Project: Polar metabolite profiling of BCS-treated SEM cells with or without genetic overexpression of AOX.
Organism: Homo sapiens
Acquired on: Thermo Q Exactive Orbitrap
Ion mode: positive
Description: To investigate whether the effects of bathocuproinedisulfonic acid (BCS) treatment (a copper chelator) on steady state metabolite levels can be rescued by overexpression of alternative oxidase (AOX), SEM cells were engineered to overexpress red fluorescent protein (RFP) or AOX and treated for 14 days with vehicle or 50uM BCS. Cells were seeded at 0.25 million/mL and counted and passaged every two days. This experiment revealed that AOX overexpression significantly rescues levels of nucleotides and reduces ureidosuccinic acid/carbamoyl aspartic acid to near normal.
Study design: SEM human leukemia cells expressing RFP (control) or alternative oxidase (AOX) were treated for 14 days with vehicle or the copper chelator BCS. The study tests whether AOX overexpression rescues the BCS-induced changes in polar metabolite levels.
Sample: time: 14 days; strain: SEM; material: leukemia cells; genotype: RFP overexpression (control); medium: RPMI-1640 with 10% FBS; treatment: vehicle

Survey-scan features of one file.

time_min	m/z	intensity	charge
15.57	276.195	4.4e4	-
15.59	180.044	6.0e4	-
15.59	464.371	5.0e4	-
15.75	139.123	4.7e5	-
15.75	111.091	4.6e5	1
15.75	72.081	3.1e5	-
15.75	89.107	2.6e5	-
15.75	184.180	1.3e5	-
15.75	147.168	1.0e5	-
15.75	296.044	5.5e4	-
15.75	87.104	4.1e4	-
15.75	289.247	4.0e4	-
15.78	241.154	6.0e4	-
15.78	230.174	4.0e4	-
16.11	141.051	4.5e4	-
16.11	223.096	4.1e4	-
16.29	210.196	4.2e4	-
16.42	176.103	1.4e5	-
16.42	375.935	5.9e4	-
16.45	211.096	6.7e4	-
16.45	169.122	6.3e4	-
16.50	158.165	2.4e5	-
16.50	146.092	3.9e4	-
16.61	125.107	5.8e4	-
16.61	311.944	4.9e4	-
16.63	233.967	5.1e4	-
16.66	198.000	5.8e4	-
16.68	367.092	4.1e4	-
16.76	73.065	7.5e4	-
16.76	127.075	4.3e4	-
16.76	136.105	3.9e4	-
16.81	351.935	8.4e4	-
16.84	274.943	4.0e4	-
16.94	164.103	2.9e5	-
16.97	378.898	4.0e4	-
17.02	328.010	6.4e4	-
17.05	274.993	5.7e4	-
17.05	452.879	5.0e4	-
17.10	297.959	6.7e4	-
17.28	709.928	4.2e4	-
17.34	374.901	1.4e5	-
17.34	157.133	7.4e4	-
17.34	197.016	7.0e4	-
17.41	143.039	1.4e5	-
17.47	438.839	4.0e4	-
17.49	161.050	6.8e4	-
17.49	273.959	4.3e4	-
17.54	186.944	1.1e5	-
17.54	296.924	9.2e4	-
17.57	218.948	5.7e4	-
17.57	362.896	4.2e4	-
17.60	414.848	5.8e4	-
17.60	374.855	4.5e4	-
17.60	356.854	4.3e4	-
17.67	252.997	8.9e4	-
17.72	180.963	2.2e5	-
17.72	484.893	9.6e4	-
17.72	290.883	7.1e4	-
17.72	177.054	6.9e4	-
17.75	199.169	1.9e5	-
17.75	173.081	1.4e5	-
17.75	179.127	6.7e4	-
17.77	128.944	4.7e5	-
17.77	141.138	1.1e5	-
17.77	292.907	8.7e4	-
17.80	286.927	1.0e5	-
17.82	292.875	4.2e5	-
17.82	128.943	3.0e5	-
17.82	739.307	2.3e5	-
17.82	149.059	1.6e5	-
17.82	294.872	1.5e5	-
17.82	250.999	1.4e5	-
17.84	487.866	4.4e5	-
17.84	435.853	4.0e5	-
17.84	466.853	2.7e5	-
17.84	728.315	1.5e5	-
17.84	301.139	1.5e5	-
17.84	210.942	1.3e5	-
17.84	111.055	1.2e5	-
17.87	979.758	4.6e5	-
17.87	398.882	4.2e5	-
17.87	888.733	4.1e5	-
17.87	422.883	3.2e5	-
17.87	356.911	3.0e5	-
17.87	239.088	2.3e5	-
17.87	528.853	2.1e5	-
17.87	168.938	1.9e5	-
17.87	743.754	1.8e5	-
17.87	77.642	1.6e5	-
17.87	741.280	1.5e5	-
17.87	80.085	1.2e5	-
17.87	141.091	8.9e4	-
17.87	82.026	8.7e4	-
17.89	659.271	2.9e5	-
17.89	488.867	2.5e5	-
17.89	398.838	2.3e5	-
17.89	955.677	2.3e5	-
17.89	857.729	2.2e5	-
17.89	298.921	2.0e5	-
17.89	169.979	1.9e5	-
17.89	425.285	1.6e5	-
17.89	504.803	1.5e5	-
17.89	104.008	1.2e5	-
17.92	157.083	6.1e5	-
17.92	855.756	5.8e5	-
17.92	937.772	5.7e5	-
17.92	526.829	5.4e5	-
17.92	84.963	4.2e5	-
17.92	837.714	3.8e5	-
17.92	778.821	3.7e5	-
17.92	647.778	3.5e5	-
17.92	719.297	3.3e5	2
17.92	960.249	2.8e5	-
17.92	907.268	2.7e5	2
17.92	921.705	2.6e5	-
17.92	876.267	2.6e5	2
17.92	812.297	2.5e5	-
17.92	559.852	2.4e5	-
17.92	822.735	2.4e5	-
17.92	943.680	2.2e5	-
17.92	688.295	2.1e5	-
17.92	527.885	2.1e5	-
17.92	549.868	2.0e5	-
17.92	248.930	1.9e5	-
17.92	912.687	1.9e5	-
17.92	447.345	1.9e5	-
17.92	730.288	1.9e5	-
17.92	372.906	1.8e5	-
17.92	273.166	1.7e5	-
17.92	261.130	1.5e5	-
17.92	317.914	1.4e5	-
17.92	70.753	1.4e5	-
17.92	85.219	1.3e5	-
17.92	971.741	1.3e5	-
17.92	100.751	7.4e4	-
17.94	976.659	5.6e5	-
17.94	358.916	5.4e5	-
17.94	895.777	5.1e5	2
17.94	793.757	4.7e5	-
17.94	413.264	4.6e5	-
17.94	674.829	4.6e5	-
17.94	758.810	4.5e5	-
17.94	961.720	3.5e5	-
17.94	635.316	3.2e5	-
17.94	750.294	3.1e5	-
17.94	73.196	3.0e5	-
17.94	773.747	3.0e5	-
17.94	823.289	2.9e5	2
17.94	332.914	2.9e5	-
17.94	792.286	2.8e5	-
17.94	438.877	2.7e5	-
17.94	889.737	2.6e5	-
17.94	941.709	2.6e5	-
17.94	213.145	2.6e5	-
17.94	844.713	2.5e5	-
17.94	215.125	2.4e5	-
17.94	604.319	2.4e5	-
17.94	615.306	2.3e5	-
17.94	582.336	2.3e5	-
17.94	613.333	2.3e5	-
17.94	142.966	2.2e5	-
17.94	542.320	2.2e5	-
17.94	75.200	2.1e5	-
17.94	438.830	2.0e5	-
17.94	408.867	2.0e5	-
17.94	266.943	2.0e5	-
17.94	929.251	1.7e5	-
17.94	115.123	1.6e5	-
17.94	70.315	1.5e5	-
17.94	236.933	1.2e5	-
17.94	72.757	1.2e5	-
17.94	86.974	1.2e5	-
17.94	940.246	1.2e5	-
17.94	79.646	1.1e5	-
17.94	89.416	1.1e5	-
17.97	709.777	6.1e5	-
17.97	731.745	5.8e5	-
17.97	751.764	5.3e5	-
17.97	981.732	5.2e5	-
17.97	908.740	4.2e5	-
17.97	593.803	3.9e5	-
17.97	606.291	3.6e5	-
17.97	972.712	3.4e5	-
17.97	624.324	3.4e5	-
17.97	992.721	3.2e5	-
17.97	805.753	3.2e5	1
17.97	994.695	3.1e5	-
17.97	708.305	3.0e5	-
17.97	655.327	2.9e5	-
17.97	918.262	2.7e5	-
17.97	666.318	2.7e5	2
17.97	899.722	2.6e5	-
17.97	332.867	2.3e5	-
17.97	753.737	1.9e5	-
17.97	102.974	1.7e5	-
17.97	983.703	1.6e5	-
17.97	657.299	1.6e5	-
17.97	550.869	1.6e5	-
17.97	84.970	1.6e5	-
17.97	82.089	1.3e5	-
17.97	331.207	1.2e5	-
17.97	218.110	1.0e5	-
17.97	91.420	1.0e5	-
17.97	84.531	7.9e4	-
17.99	274.897	6.3e5	-
17.99	234.907	6.3e5	-
17.99	601.845	5.2e5	-
17.99	762.756	4.3e5	-
17.99	689.766	3.8e5	-
17.99	784.729	3.4e5	-
17.99	404.884	3.0e5	-
17.99	677.304	2.6e5	-
17.99	795.730	2.3e5	-
17.99	854.285	2.2e5	-
17.99	679.263	2.2e5	-
17.99	72.757	2.0e5	-
17.99	865.276	1.9e5	-
17.99	686.323	1.7e5	-
17.99	553.311	1.6e5	-
17.99	235.012	1.5e5	-
17.99	898.251	1.5e5	2
17.99	926.779	1.4e5	-
17.99	626.284	1.4e5	-
17.99	100.752	1.4e5	-
17.99	759.312	1.3e5	-
17.99	77.639	1.3e5	-
17.99	783.269	1.2e5	-
17.99	103.194	8.3e4	-
18.02	488.840	6.3e5	-
18.02	274.935	5.6e5	-
18.02	824.760	4.9e5	-
18.02	699.789	4.7e5	1
18.02	128.993	4.1e5	-
18.02	497.854	3.1e5	-
18.02	477.844	2.8e5	-
18.02	697.314	2.6e5	-
18.02	842.791	2.6e5	-
18.02	846.736	2.5e5	-
18.02	128.964	2.5e5	-
18.02	712.251	2.4e5	-
18.02	887.259	2.3e5	2
18.02	413.858	2.3e5	-
18.02	770.304	1.9e5	-
18.02	890.701	1.8e5	-
18.02	933.700	1.8e5	-
18.02	909.243	1.8e5	-
18.02	464.854	1.7e5	-
18.02	212.032	1.7e5	-
18.02	208.943	1.3e5	-
18.02	868.720	1.3e5	-
18.02	514.832	1.3e5	-
18.04	970.738	6.3e5	-
18.04	539.846	6.3e5	-
18.04	234.927	5.4e5	-
18.04	815.741	4.8e5	-
18.04	274.922	4.6e5	-
18.04	316.919	3.6e5	-
18.04	170.950	3.4e5	-
18.04	340.901	3.4e5	-
18.04	128.962	3.2e5	-
18.04	128.968	3.0e5	-
18.04	930.723	2.8e5	-
18.04	845.266	2.6e5	2
18.04	297.920	2.6e5	-
18.04	70.753	2.5e5	-
18.04	814.269	2.5e5	-
18.04	340.897	2.4e5	-
18.04	302.904	2.3e5	-
18.04	171.099	2.2e5	-
18.04	274.889	2.2e5	-
18.04	462.876	2.2e5	-
18.04	441.295	2.2e5	-
18.04	234.076	2.1e5	-
18.04	834.280	2.1e5	2
18.04	77.642	2.0e5	-
18.04	509.346	1.9e5	-
18.04	528.886	1.8e5	-
18.04	381.901	1.7e5	-
18.04	825.260	1.7e5	-
18.04	421.868	1.7e5	-
18.04	442.898	1.6e5	-
18.04	185.114	1.5e5	-
18.04	678.806	1.5e5	-
18.04	342.894	1.3e5	-
18.04	75.199	1.1e5	-
18.04	82.527	1.0e5	-
18.06	835.751	3.6e5	-
18.06	739.808	3.0e5	-
18.06	919.732	2.5e5	-
18.06	234.901	2.3e5	-
18.06	594.830	2.2e5	-
18.06	781.795	2.2e5	-
18.06	316.905	2.1e5	-
18.06	551.339	1.6e5	-
18.06	856.257	1.5e5	-
18.06	80.085	1.4e5	-
18.06	602.345	1.4e5	-
18.06	100.112	1.4e5	-
18.06	178.122	1.2e5	-
18.09	128.961	4.9e5	-
18.09	817.713	3.3e5	-
18.09	877.739	2.7e5	-
18.09	250.948	2.3e5	-
18.09	532.831	2.3e5	-
18.09	73.196	2.2e5	-
18.09	761.285	2.2e5	-
18.09	593.328	2.1e5	-
18.11	128.915	5.2e5	-
18.11	466.853	2.6e5	-
18.11	150.026	1.5e5	-
18.11	199.180	1.4e5	-
18.11	294.872	1.2e5	-
18.11	184.180	1.2e5	-
18.11	949.258	1.1e5	-
18.11	308.884	9.9e4	-
18.11	235.011	9.0e4	-
18.11	86.060	8.6e4	-
18.14	292.907	1.4e5	-
18.14	378.877	1.3e5	-
18.14	132.102	1.0e5	-
18.16	484.893	1.4e5	-
18.16	202.921	1.4e5	-
18.16	250.999	1.3e5	-
18.16	74.060	1.1e5	-
18.19	111.055	1.4e5	-
18.19	226.936	1.1e5	-
18.19	213.159	1.0e5	-
18.19	261.241	7.6e4	-
18.19	118.122	6.7e4	-
18.21	237.169	1.0e5	-
18.21	249.184	9.7e4	-
18.24	536.164	1.4e5	-
18.24	462.144	1.3e5	-
18.24	125.071	1.1e5	-
18.24	98.984	1.0e5	-
18.24	117.091	9.8e4	-
18.24	143.154	8.1e4	-
18.24	91.054	6.8e4	-
18.24	169.122	6.6e4	-
18.24	89.107	6.6e4	-
18.24	151.111	6.5e4	-
18.24	223.063	5.7e4	-
18.24	127.111	3.9e4	-
18.26	140.971	2.3e5	-
18.26	141.091	8.0e4	-
18.26	115.094	6.7e4	-
18.26	686.749	5.7e4	-
18.26	673.799	4.2e4	-
18.28	186.943	1.0e5	-
18.28	758.210	6.9e4	-
18.28	125.096	4.3e4	-
18.31	78.955	3.8e5	-
18.31	280.161	8.8e4	-
18.31	89.059	8.7e4	-
18.31	239.127	8.1e4	-
18.31	664.787	6.9e4	-
18.31	112.112	6.7e4	-
18.31	162.953	6.6e4	-
18.31	100.075	6.5e4	-
18.31	219.174	5.5e4	-
18.31	268.893	5.2e4	-
18.31	136.949	5.1e4	-
18.31	186.196	4.3e4	-
18.31	256.175	4.2e4	-
18.33	502.811	3.9e5	-
18.33	480.854	1.8e5	-
18.33	608.774	1.8e5	-
18.33	674.739	1.8e5	-
18.33	608.800	1.6e5	-
18.33	652.762	1.3e5	-
18.33	714.760	1.3e5	-
18.33	436.838	1.2e5	-
18.33	586.818	1.2e5	-
18.33	396.871	9.8e4	-
18.33	153.091	9.3e4	-
18.33	144.138	8.9e4	-
18.33	780.704	8.6e4	-
18.33	754.776	8.4e4	-
18.33	736.743	7.9e4	-
18.33	648.816	7.9e4	-
18.33	820.725	7.6e4	-
18.33	714.732	5.9e4	-
18.33	666.758	5.2e4	-
18.33	398.844	5.1e4	-
18.36	462.818	6.3e5	-
18.36	334.872	4.9e5	-
18.36	568.780	3.7e5	-
18.36	418.854	2.9e5	-
18.36	440.836	2.6e5	-
18.36	502.837	1.6e5	-
18.36	524.819	1.6e5	-
18.36	630.778	1.5e5	-
18.36	670.799	1.4e5	-
18.36	546.802	1.4e5	-
18.36	542.856	1.1e5	-
18.36	692.777	1.1e5	-
18.36	136.062	8.7e4	-
18.36	798.741	8.4e4	-
18.36	564.835	6.1e4	-
18.36	421.320	4.9e4	-
